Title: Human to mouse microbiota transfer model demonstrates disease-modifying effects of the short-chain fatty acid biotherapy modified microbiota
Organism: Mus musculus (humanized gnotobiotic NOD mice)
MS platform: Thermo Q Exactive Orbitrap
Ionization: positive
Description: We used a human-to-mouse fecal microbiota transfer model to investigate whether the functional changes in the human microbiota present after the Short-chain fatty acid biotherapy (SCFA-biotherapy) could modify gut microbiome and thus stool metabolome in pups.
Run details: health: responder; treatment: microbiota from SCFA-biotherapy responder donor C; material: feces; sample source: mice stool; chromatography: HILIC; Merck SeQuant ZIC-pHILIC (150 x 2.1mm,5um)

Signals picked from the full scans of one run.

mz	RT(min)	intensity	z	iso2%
192.0806	8.06	1.7e6	-	-
118.0653	8.06	1.5e6	-	-
261.1452	8.06	1.2e6	-	-
192.0480	8.08	2.7e6	-	-
316.1529	8.08	2.2e6	-	-
192.0375	8.08	2.1e6	-	-
268.1043	8.08	1.6e6	-	-
164.1074	8.08	1.3e6	-	-
380.1819	8.08	1.3e6	-	-
236.0295	8.08	9.8e5	-	-
318.1552	8.08	9.7e5	-	-
629.2784	8.08	9.6e5	-	-
128.0495	8.09	4.4e6	-	-
132.0444	8.09	1.8e6	-	-
211.1190	8.09	1.5e6	-	-
435.1776	8.09	1.1e6	-	-
578.3306	8.09	1.0e6	-	-
324.1424	8.09	9.8e5	-	-
327.1019	8.09	9.7e5	-	-
440.1429	8.11	3.2e6	-	-
366.1785	8.11	2.6e6	-	-
169.0764	8.11	2.3e6	-	-
298.1468	8.11	1.6e6	-	-
338.1715	8.11	1.3e6	-	-
334.1292	8.11	1.1e6	-	-
356.1336	8.11	1.1e6	-	-
301.1765	8.11	1.1e6	-	-
305.1247	8.11	9.3e5	-	-
405.1066	8.12	3.7e6	-	-
157.0864	8.12	1.1e6	-	-
187.0721	8.12	1.0e6	-	-
383.1238	8.12	1.0e6	-	-
390.1875	8.12	1.0e6	-	-
389.1698	8.12	9.3e5	-	-
302.1367	8.14	1.7e6	-	-
314.1410	8.14	1.2e6	-	-
220.1369	8.14	1.1e6	-	-
239.1393	8.15	4.7e6	1	-
260.1611	8.15	4.5e6	-	-
150.0917	8.15	4.1e6	-	-
228.1076	8.15	3.4e6	-	-
377.1711	8.15	3.1e6	1	-
467.2514	8.15	2.8e6	-	-
113.0347	8.15	1.7e6	-	-
378.1492	8.15	1.3e6	-	-
637.3870	8.15	9.8e5	-	-
304.1654	8.17	1.7e6	-	-
461.2294	8.17	1.5e6	-	-
313.1393	8.18	4.9e6	-	-
228.0982	8.18	2.7e6	-	-
228.1348	8.18	2.4e6	-	-
150.0554	8.18	1.4e6	-	-
518.2612	8.18	1.3e6	-	-
367.1860	8.18	1.1e6	-	-
168.0660	8.20	4.4e6	-	-
346.1775	8.20	1.7e6	-	-
257.1017	8.20	1.4e6	-	-
260.0784	8.20	1.4e6	-	-
221.0945	8.20	1.4e6	-	-
125.0712	8.20	1.2e6	-	-
312.1446	8.20	1.1e6	-	-
466.1924	8.20	9.9e5	-	-
351.1557	8.21	1.3e6	-	-
247.1088	8.21	1.1e6	-	-
453.1988	8.21	1.0e6	-	-
313.1189	8.23	3.2e6	-	-
259.0750	8.23	2.4e6	-	-
213.1074	8.23	1.9e6	-	-
405.1665	8.23	1.0e6	-	-
224.1398	8.24	3.8e6	-	-
255.1072	8.24	1.4e6	-	-
220.0978	8.24	1.2e6	-	-
238.1189	8.24	1.0e6	-	-
264.1457	8.24	1.0e6	-	-
241.1182	8.26	4.1e6	-	-
252.1095	8.26	3.4e6	-	-
290.1372	8.26	1.8e6	-	-
373.2338	8.26	1.7e6	-	-
155.0796	8.26	1.7e6	-	-
254.1142	8.26	1.4e6	-	-
293.1495	8.26	1.1e6	-	-
287.0699	8.27	2.7e6	-	-
322.1769	8.27	1.8e6	-	-
132.0845	8.27	1.4e6	-	-
276.1448	8.29	1.9e6	-	-
264.0865	8.29	1.4e6	-	-
222.0986	8.29	1.3e6	-	-
307.2022	8.29	1.3e6	-	-
273.1094	8.30	1.2e6	-	-
246.1340	8.32	4.0e6	-	-
295.1509	8.32	1.3e6	-	-
258.0799	8.32	1.2e6	-	-
163.0970	8.33	1.4e6	-	-
380.1930	8.33	1.1e6	-	-
194.0818	8.35	3.8e6	-	-
182.1182	8.35	1.7e6	-	-
408.2138	8.35	1.4e6	-	-
283.1048	8.35	1.2e6	-	-
246.1132	8.35	1.1e6	-	-
203.0899	8.36	4.5e6	-	-
217.1188	8.36	2.9e6	-	-
187.0608	8.36	1.6e6	-	-
263.1391	8.36	1.4e6	-	-
151.0619	8.36	1.3e6	-	-
145.0863	8.38	4.9e6	-	-
311.1034	8.38	4.1e6	-	-
200.1035	8.38	2.1e6	-	-
354.2147	8.38	1.1e6	-	-
352.1993	8.39	3.6e6	-	-
319.2023	8.39	1.4e6	-	-
204.0664	8.39	1.2e6	-	-
294.1194	8.39	1.0e6	-	-
199.0637	8.39	9.5e5	-	-
178.1069	8.41	3.2e6	-	-
226.0829	8.41	2.9e6	-	-
291.1559	8.41	1.4e6	-	-
313.1535	8.41	1.4e6	-	-
256.0649	8.41	1.2e6	-	-
319.1501	8.41	1.1e6	-	-
294.0968	8.41	1.0e6	-	-
154.0503	8.42	1.2e6	-	-
283.0788	8.42	1.1e6	-	-
274.1410	8.42	9.4e5	-	-
342.1708	8.46	1.2e6	-	-
598.1773	8.46	9.4e5	-	-
287.1608	8.47	1.4e6	-	-
587.1811	8.47	9.5e5	-	-
184.0975	8.49	3.0e6	-	-
401.1160	8.49	2.4e6	-	-
463.1247	8.49	1.8e6	-	-
169.0613	8.49	1.7e6	-	-
238.0829	8.49	1.6e6	-	-
129.0550	8.49	1.1e6	-	-
243.0870	8.50	5.0e6	-	-
152.0347	8.50	1.8e6	-	-
255.0976	8.50	1.2e6	-	-
286.1059	8.50	1.2e6	-	-
371.1450	8.50	9.3e5	-	-
299.1237	8.50	9.3e5	-	-
152.0710	8.52	5.0e6	1	-
304.0975	8.55	1.7e6	-	-
252.0983	8.55	1.1e6	-	-
682.3652	8.55	9.9e5	-	-
565.1670	8.55	9.8e5	-	-
328.1379	8.56	2.6e6	-	-
283.0883	8.56	1.9e6	-	-
441.1879	8.56	1.5e6	-	-
209.1292	8.56	1.5e6	-	-
397.1723	8.56	1.0e6	-	-
205.0980	8.56	9.3e5	-	-
338.1836	8.58	1.4e6	-	-
444.2098	8.58	1.2e6	-	-
250.0944	8.59	3.5e6	-	-
373.1739	8.59	1.5e6	-	-
232.1082	8.59	1.4e6	-	-
166.0504	8.59	1.4e6	-	-
246.0628	8.59	1.3e6	-	-
193.0921	8.59	1.1e6	-	-
330.1547	8.59	1.1e6	-	-
267.0415	8.59	1.1e6	-	-
335.1238	8.59	1.0e6	-	-
380.1818	8.59	9.8e5	-	-
289.1185	8.61	1.7e6	-	-
308.1613	8.61	1.1e6	-	-
341.1347	8.61	1.1e6	-	-
324.1083	8.61	9.3e5	-	-
268.1296	8.62	2.0e6	-	-
301.0901	8.62	1.0e6	-	-
170.0926	8.64	3.1e6	-	-
231.1062	8.64	2.6e6	-	-
284.1620	8.64	1.0e6	-	-
309.1085	8.64	1.0e6	-	-
173.0927	8.65	1.8e6	-	-
362.1809	8.65	1.2e6	-	-
118.0865	8.67	1.1e6	-	-
388.1601	8.67	1.1e6	-	-
367.1077	8.67	9.4e5	-	-
164.0923	8.68	3.6e6	-	-
218.0488	8.68	1.8e6	-	-
216.0983	8.68	1.4e6	-	-
322.2132	8.68	1.3e6	-	-
214.1193	8.70	4.5e6	-	-
141.1138	8.70	1.3e6	-	-
197.1291	8.70	1.2e6	-	-
167.0568	8.70	1.1e6	-	-
465.1899	8.70	1.0e6	-	-
272.1252	8.71	4.9e6	-	-
352.1609	8.71	1.2e6	-	-
327.1701	8.71	1.2e6	-	-
115.0868	8.71	1.1e6	-	-
220.0824	8.73	3.2e6	-	-
268.1047	8.73	2.8e6	-	-
197.0651	8.73	2.7e6	-	-
184.0611	8.73	2.1e6	-	-
180.0750	8.73	1.8e6	-	-
201.0959	8.73	1.4e6	-	-
400.1843	8.73	1.1e6	-	-
103.0504	8.73	1.1e6	-	-
202.0717	8.73	9.7e5	-	-
202.1081	8.74	4.9e6	-	-
